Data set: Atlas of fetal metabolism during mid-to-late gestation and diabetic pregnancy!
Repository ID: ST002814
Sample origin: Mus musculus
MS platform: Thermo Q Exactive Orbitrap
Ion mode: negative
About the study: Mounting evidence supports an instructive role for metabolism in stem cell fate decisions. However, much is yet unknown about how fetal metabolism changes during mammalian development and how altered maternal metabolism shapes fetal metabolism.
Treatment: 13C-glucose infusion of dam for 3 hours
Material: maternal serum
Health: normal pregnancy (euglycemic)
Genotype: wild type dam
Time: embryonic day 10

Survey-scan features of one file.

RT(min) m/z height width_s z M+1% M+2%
4.02 372.036 7.5e4 52 - - -
4.02 336.897 5.9e4 99 - - -
4.02 357.006 3.5e4 32 - - -
4.02 112.039 2.8e4 70 - - -
4.02 544.997 2.5e4 38 - - -
4.02 165.959 2.5e4 23 - - -
4.02 150.021 2.5e4 32 - - -
4.02 203.031 2.0e4 25 - - -
4.02 74.023 2.0e4 67 - - -
4.02 271.057 1.6e4 32 - - -
4.08 89.032 4.7e5 9 - - -
4.08 292.139 4.1e5 41 - - -
4.08 298.159 2.0e5 41 - - -
4.08 103.028 1.5e5 22 - - -
4.08 147.043 1.2e5 22 - - -
4.08 103.041 1.2e5 42 - - -
4.08 199.037 1.1e5 38 - - -
4.08 295.149 6.0e4 42 - - -
4.08 351.131 4.9e4 19 - - -
4.08 184.986 4.4e4 161 - - -
4.08 248.053 4.3e4 22 - - -
4.08 296.098 4.1e4 32 - - -
4.08 411.088 3.6e4 48 - - -
4.08 427.110 3.4e4 19 - - -
4.08 355.014 3.4e4 19 - - -
4.08 175.023 3.0e4 79 - - -
4.08 260.058 2.7e4 35 - - -
4.08 288.045 2.6e4 12 - - -
4.08 184.935 2.5e4 32 - - -
4.08 218.995 2.4e4 12 - - -
4.08 355.211 1.8e4 19 - - -
4.13 89.012 5.4e5 22 - - -
4.13 160.060 5.1e5 45 1 7 -
4.13 338.035 2.1e5 32 - - -
4.13 182.989 1.2e5 105 - - -
4.13 408.139 1.1e5 25 1 19 -
4.13 410.085 7.7e4 25 - - -
4.13 164.046 6.0e4 25 - - -
4.13 103.032 6.0e4 32 - - -
4.13 178.016 5.9e4 38 - - -
4.13 410.155 5.6e4 22 - - -
4.13 256.918 5.1e4 12 - - -
4.13 103.044 4.8e4 29 - - -
4.13 342.091 4.3e4 41 - - -
4.13 375.158 3.6e4 32 - - -
4.13 353.113 3.1e4 19 - - -
4.13 190.070 2.8e4 58 - - -
4.13 165.067 2.4e4 19 - - -
4.13 213.184 2.1e4 19 - - -
4.18 92.042 3.8e5 32 - - -
4.18 201.056 3.5e5 29 1 22 9
4.18 89.011 1.8e5 41 - - -
4.18 293.142 1.5e5 41 - - -
4.18 327.022 1.1e5 19 - - -
4.18 200.060 8.7e4 25 - - -
4.18 84.950 8.4e4 22 - - -
4.18 103.053 7.4e4 13 - - -
4.18 103.030 6.0e4 31 - - -
4.18 182.996 4.8e4 13 - - -
4.18 146.023 4.7e4 271 - - -
4.18 329.038 4.7e4 16 - - -
4.18 300.144 4.2e4 19 - - -
4.18 329.019 4.2e4 13 - - -
4.18 148.060 4.1e4 72 - - -
4.18 177.075 3.1e4 90 - - -
4.18 296.152 3.0e4 31 - - -
4.18 297.133 2.6e4 61 - - -
4.18 220.145 2.6e4 231 - - -
4.18 425.119 2.2e4 19 - - -
4.18 433.071 2.1e4 16 - - -
4.18 182.029 1.8e4 38 - - -
4.23 89.019 5.3e5 16 - - -
4.23 89.034 3.8e5 13 1 14 27
4.23 206.045 1.5e5 176 - - -
4.23 91.006 1.1e5 32 - - -
4.23 115.002 8.4e4 77 - - -
4.23 339.081 5.0e4 41 - - -
4.23 236.084 3.8e4 32 - - -
4.23 377.140 3.8e4 139 - - -
4.23 279.124 3.7e4 16 - - -
4.23 203.070 3.2e4 16 - - -
4.23 272.017 2.9e4 111 - - -
4.29 92.056 4.4e5 19 - - -
4.29 92.042 4.3e5 26 - - -
4.29 245.076 3.5e5 32 1 10 -
4.29 186.044 3.3e5 22 - - -
4.29 189.047 3.1e5 22 - - -
4.29 239.038 2.4e5 25 - - -
4.29 90.035 2.1e5 29 - - -
4.29 90.048 2.0e5 29 - - -
4.29 189.054 2.0e5 22 - - -
4.29 92.039 1.5e5 16 - - -
4.29 90.018 1.5e5 19 - - -
4.29 193.061 1.4e5 29 - - -
4.29 188.050 7.8e4 22 - - -
4.29 90.032 6.4e4 16 - - -
4.29 103.045 6.3e4 22 - - -
4.29 116.958 5.8e4 268 - - -
4.29 317.016 5.5e4 29 - - -
4.29 238.042 5.3e4 29 - - -
4.29 381.201 4.4e4 161 - - -
4.29 261.021 4.4e4 22 - - -
4.29 337.074 4.2e4 54 - - -
4.29 250.143 3.1e4 170 - - -
4.29 241.101 3.1e4 22 - - -
4.29 138.940 2.6e4 111 - - -
4.29 188.055 2.5e4 99 - - -
4.29 94.991 2.2e4 71 - - -
4.29 339.036 2.1e4 22 - - -
4.34 188.044 4.3e5 22 - - -
4.34 170.995 2.2e5 160 - - -
4.34 233.082 2.0e5 26 1 19 35
4.34 270.974 1.6e5 26 - - -
4.34 221.011 1.1e5 23 - - -
4.34 243.061 1.1e5 35 - - -
4.34 263.022 9.5e4 23 - - -
4.34 236.092 5.8e4 22 - - -
4.34 232.086 5.4e4 26 - - -
4.34 115.019 5.1e4 22 - - -
4.34 328.043 4.9e4 32 - - -
4.34 174.039 4.3e4 38 - - -
4.34 160.039 3.7e4 52 - - -
4.34 269.978 3.5e4 26 - - -
4.34 338.077 3.3e4 57 - - -
4.34 238.091 3.3e4 29 - - -
4.34 134.971 2.8e4 77 - - -
4.34 225.086 2.5e4 74 - - -
4.34 152.070 2.2e4 158 - - -
4.40 288.985 3.1e5 29 1 14 10
4.40 250.036 1.5e5 133 - - -
4.40 358.149 1.3e5 19 - - -
4.40 110.034 9.3e4 29 - - -
4.40 287.988 9.3e4 29 - - -
4.40 291.995 8.1e4 32 - - -
4.40 164.034 7.7e4 35 - - -
4.40 130.067 6.7e4 19 - - -
4.40 273.984 5.2e4 26 - - -
4.40 242.102 4.8e4 90 - - -
4.40 192.066 4.4e4 23 - - -
4.40 223.038 4.3e4 23 - - -
4.40 192.997 4.0e4 38 - - -
4.40 188.060 3.6e4 20 - - -
4.40 366.961 3.1e4 26 - - -
4.40 94.989 3.1e4 230 - - -
4.40 110.023 2.8e4 134 - - -
4.40 253.118 2.4e4 19 - - -
4.40 167.064 2.3e4 22 - - -
4.45 89.026 4.5e5 26 - - -
4.45 172.956 3.1e5 93 - - -
4.45 89.027 2.2e5 38 - - -
4.45 71.012 1.1e5 67 - - -
4.45 387.075 1.0e5 22 - - -
4.45 336.071 9.1e4 57 - - -
4.45 154.946 6.7e4 32 - - -
4.45 162.021 6.3e4 29 - - -
4.45 130.090 6.2e4 38 - - -
4.45 192.032 5.1e4 32 - - -
4.45 294.098 4.4e4 16 - - -
4.45 279.037 3.6e4 29 - - -
4.45 374.155 3.2e4 16 - - -
4.45 185.055 3.2e4 35 - - -
4.45 160.948 2.8e4 38 - - -
4.45 170.044 2.6e4 51 - - -
4.45 409.112 2.6e4 26 - - -
4.45 208.933 2.4e4 29 - - -
4.50 89.046 5.3e5 16 - - -
4.50 226.082 3.0e5 29 1 10 -
4.50 89.034 2.8e5 19 - - -
4.50 130.101 1.4e5 29 - - -
4.50 130.126 1.1e5 22 - - -
4.50 291.088 1.0e5 19 - - -
4.50 90.004 9.8e4 29 - - -
4.50 182.899 9.3e4 35 - - -
4.50 219.076 9.1e4 26 - - -
4.50 347.109 9.0e4 29 - - -
4.50 224.021 7.9e4 26 - - -
4.50 229.047 7.9e4 19 - - -
4.50 78.994 7.5e4 22 - - -
4.50 238.107 5.7e4 191 - - -
4.50 130.105 5.4e4 22 - - -
4.50 215.052 5.3e4 19 - - -
4.50 193.098 4.4e4 22 - - -
4.50 337.129 4.1e4 16 - - -
4.50 142.085 4.0e4 51 - - -
4.50 130.093 3.7e4 19 - - -
4.50 135.029 3.2e4 38 - - -
4.50 310.128 3.0e4 54 - - -
4.50 122.071 2.9e4 38 - - -
4.50 213.112 2.9e4 38 - - -
4.50 185.044 2.9e4 47 - - -
4.50 161.100 2.9e4 28 - - -
4.50 210.079 2.9e4 130 - - -
4.50 297.044 2.6e4 29 - - -
4.50 235.038 2.6e4 16 - - -
4.50 294.992 2.5e4 22 - - -
4.50 265.119 2.3e4 38 - - -
4.50 94.048 2.2e4 19 - - -
4.50 319.026 1.9e4 19 - - -
4.56 324.165 3.4e5 19 1 15 -
4.56 207.076 1.8e5 19 - - -
4.56 147.028 1.2e5 29 - - -
4.56 253.037 1.1e5 19 - - -
4.56 304.051 9.0e4 22 - - -
4.56 375.021 6.6e4 25 - - -
4.56 230.113 6.3e4 25 - - -
4.56 343.061 5.8e4 32 - - -
4.56 92.045 5.5e4 29 - - -
4.56 174.076 5.4e4 115 - - -
4.56 181.016 5.4e4 19 - - -
4.56 226.107 4.5e4 83 - - -
4.56 253.091 4.5e4 19 - - -
4.56 131.083 4.5e4 38 - - -
4.56 393.070 4.4e4 29 - - -
4.56 387.149 4.2e4 16 - - -
4.56 154.060 3.9e4 22 - - -
4.56 243.122 3.6e4 25 - - -
4.56 220.081 3.6e4 16 - - -
4.56 231.044 3.3e4 13 - - -
4.56 315.054 3.3e4 22 - - -
4.56 173.956 3.1e4 47 - - -
4.56 244.118 3.0e4 76 - - -
4.56 236.076 3.0e4 29 - - -
4.56 271.048 3.0e4 16 - - -
4.56 379.055 1.9e4 13 - - -
4.61 197.020 3.1e5 22 - - -
4.61 161.044 1.9e5 32 - - -
4.61 270.100 1.6e5 25 - - -
4.61 348.089 1.4e5 29 - - -
4.61 130.124 1.2e5 29 - - -
4.61 159.028 1.0e5 25 - - -
4.61 74.023 9.0e4 32 - - -
4.61 184.060 7.3e4 91 - - -
4.61 118.049 7.1e4 35 - - -
4.61 363.175 6.8e4 25 - - -
4.61 322.113 6.3e4 16 - - -
4.61 301.999 5.8e4 16 - - -
4.61 142.994 5.3e4 29 - - -
4.61 220.117 5.2e4 28 - - -
4.61 286.089 4.3e4 29 - - -
4.61 90.029 4.0e4 41 - - -
4.61 226.074 3.9e4 22 - - -
4.61 130.106 3.9e4 25 - - -
4.61 467.222 3.8e4 16 - - -
4.61 199.090 3.6e4 25 - - -
4.61 151.005 3.6e4 16 - - -
4.61 193.140 3.1e4 25 - - -
4.61 248.056 3.0e4 19 - - -
4.61 177.032 2.7e4 38 - - -
4.61 231.097 1.9e4 28 - - -
4.61 155.106 1.8e4 38 - - -
4.66 160.096 3.4e5 32 - - -
4.66 264.108 3.1e5 28 1 9 -
4.66 158.117 2.9e5 32 1 11 -
4.66 202.107 2.9e5 38 - - -
4.66 182.935 1.3e5 41 - - -
4.66 149.044 9.9e4 19 - - -
4.66 217.081 9.0e4 31 - - -
4.66 131.044 5.1e4 28 - - -
4.66 165.030 3.5e4 25 - - -
4.66 291.039 3.5e4 22 - - -
4.66 148.006 3.1e4 22 - - -
4.66 551.204 3.0e4 16 - - -
4.66 130.092 2.9e4 31 - - -
4.66 169.016 2.5e4 12 - - -
4.71 306.056 1.1e5 19 - - -
4.71 144.974 9.8e4 47 - - -
4.71 256.066 9.6e4 22 - - -
4.71 308.072 6.5e4 38 - - -
4.71 200.102 4.6e4 31 - - -
4.71 184.096 4.3e4 28 - - -
4.71 150.015 3.5e4 19 - - -
4.71 181.035 3.5e4 25 - - -
4.71 218.085 3.1e4 25 - - -
4.71 339.121 2.5e4 16 - - -
4.71 245.138 1.6e4 19 - - -
4.76 259.067 5.3e4 19 - - -
4.76 237.090 4.7e4 53 - - -
4.76 219.088 2.6e4 34 - - -
4.76 584.300 2.4e4 13 - - -
4.82 316.115 1.5e5 40 - - -
4.82 130.102 1.1e5 34 - - -
4.82 123.987 3.3e4 22 - - -
4.82 213.011 2.9e4 19 - - -
4.82 94.991 2.2e4 46 - - -
4.82 134.971 2.2e4 19 - - -
4.82 236.003 2.2e4 25 - - -
4.82 139.050 2.0e4 28 - - -
4.82 376.100 1.9e4 19 - - -
4.82 197.956 1.9e4 28 - - -
4.82 293.109 1.6e4 13 - - -
4.87 310.095 3.5e5 34 1 32 20
4.87 273.075 1.4e5 28 - - -
4.87 373.090 1.1e5 22 1 34 20
4.87 183.030 1.0e5 48 - - -
4.87 201.112 9.9e4 34 - - -
4.87 300.118 6.9e4 28 - - -
4.87 179.065 6.3e4 25 - - -
4.87 379.110 4.9e4 22 - - -
4.87 101.979 4.4e4 19 - - -
4.87 251.030 4.3e4 16 - - -
4.87 236.051 3.9e4 16 - - -
4.87 158.018 3.8e4 25 - - -
4.87 283.132 3.6e4 25 - - -
4.87 173.007 2.8e4 28 - - -
4.87 212.058 2.7e4 16 - - -
4.87 113.025 2.6e4 19 - - -
4.87 242.050 2.3e4 25 - - -
4.87 176.055 2.3e4 25 - - -
4.87 239.986 2.1e4 13 - - -
4.87 183.101 1.6e4 34 - - -
4.87 315.111 1.5e4 16 - - -
4.92 250.067 4.0e5 22 1 25 18
4.92 156.011 2.2e5 25 - - -
4.92 173.055 2.1e5 60 1 7 -
4.92 112.022 9.4e4 25 - - -
4.92 342.121 9.2e4 25 1 25 -
4.92 188.035 8.2e4 19 - - -
4.92 157.015 8.1e4 25 - - -
4.92 233.020 6.8e4 16 - - -
4.92 313.105 4.9e4 31 - - -
4.92 182.930 4.5e4 15 - - -
4.92 100.039 4.3e4 31 - - -
4.92 232.025 3.7e4 15 - - -
4.92 244.030 3.3e4 19 - - -
4.92 134.081 2.6e4 22 - - -
4.92 253.077 2.5e4 15 - - -
4.92 272.049 2.4e4 15 - - -
4.92 272.017 1.9e4 19 - - -
4.92 94.982 1.6e4 25 - - -
4.92 145.122 1.6e4 25 - - -
4.97 190.081 1.1e5 22 1 19 -
4.97 115.002 8.1e4 28 - - -
4.97 341.118 7.7e4 25 - - -
4.97 153.029 7.7e4 25 - - -
4.97 322.007 7.2e4 19 - - -
4.97 444.196 3.8e4 34 - - -
4.97 127.050 3.4e4 24 - - -
4.97 209.040 2.7e4 12 - - -
4.97 218.044 2.7e4 19 - - -
4.97 166.076 2.5e4 113 - - -
4.97 300.092 2.5e4 19 - - -
4.97 241.107 2.2e4 37 - - -
4.97 209.053 2.1e4 12 - - -
4.97 339.925 2.0e4 15 - - -
4.97 114.018 1.8e4 34 - - -
4.97 169.060 1.7e4 12 - - -
4.97 138.986 1.7e4 15 - - -
4.97 131.008 1.6e4 12 - - -
4.97 189.086 1.5e4 15 - - -
5.02 235.952 2.9e5 28 - - -
5.02 144.028 2.5e5 18 1 18 10
5.02 278.123 2.2e5 24 1 32 23
5.02 317.099 1.5e5 25 - - -
5.02 288.059 1.4e5 18 - - -
5.02 126.018 9.7e4 18 - - -
5.02 406.196 8.5e4 15 - - -
5.02 267.072 6.2e4 28 - - -
5.02 266.062 4.3e4 15 - - -
5.02 374.114 4.1e4 12 - - -
5.02 392.124 4.0e4 15 - - -
5.02 347.138 3.8e4 15 - - -
5.02 182.947 3.7e4 15 - - -
5.02 148.036 3.6e4 12 - - -
5.02 281.133 3.6e4 21 - - -
5.02 182.974 3.6e4 79 - - -
5.02 269.040 3.5e4 15 - - -
5.02 342.142 3.2e4 12 - - -
5.02 148.089 2.7e4 18 - - -
5.02 313.930 2.5e4 22 - - -
5.02 182.976 2.0e4 21 - - -
5.02 184.968 1.9e4 22 - - -
5.07 225.063 5.1e5 18 1 11 -
5.07 320.160 4.2e5 15 1 16 -
5.07 414.168 3.5e5 18 1 22 -
5.07 429.152 2.6e5 15 1 24 -
5.07 524.248 1.3e5 12 - - -
5.07 284.143 1.1e5 21 - - -
5.07 216.097 8.7e4 18 - - -
5.07 377.046 8.3e4 12 - - -
5.07 241.037 7.0e4 18 - - -
5.07 265.056 6.2e4 15 - - -
5.07 203.066 6.0e4 24 - - -
5.07 145.060 3.7e4 37 - - -
5.07 182.979 3.6e4 15 - - -
5.07 283.077 3.5e4 12 - - -
5.07 182.011 3.4e4 18 - - -
5.07 137.023 2.8e4 28 - - -
5.07 203.094 2.8e4 12 - - -
5.07 102.062 2.5e4 126 - - -
5.13 189.039 3.5e5 18 1 9 -
5.13 407.170 1.8e5 15 - - -
5.13 298.955 1.6e5 15 - - -
5.13 284.014 1.2e5 9 - - -
5.13 116.049 7.4e4 24 - - -
5.13 254.014 5.4e4 12 - - -
5.13 142.064 4.8e4 21 - - -
5.13 176.001 4.2e4 15 - - -
5.13 223.072 3.2e4 21 - - -
5.13 134.026 3.2e4 18 - - -
5.13 305.069 3.1e4 15 - - -
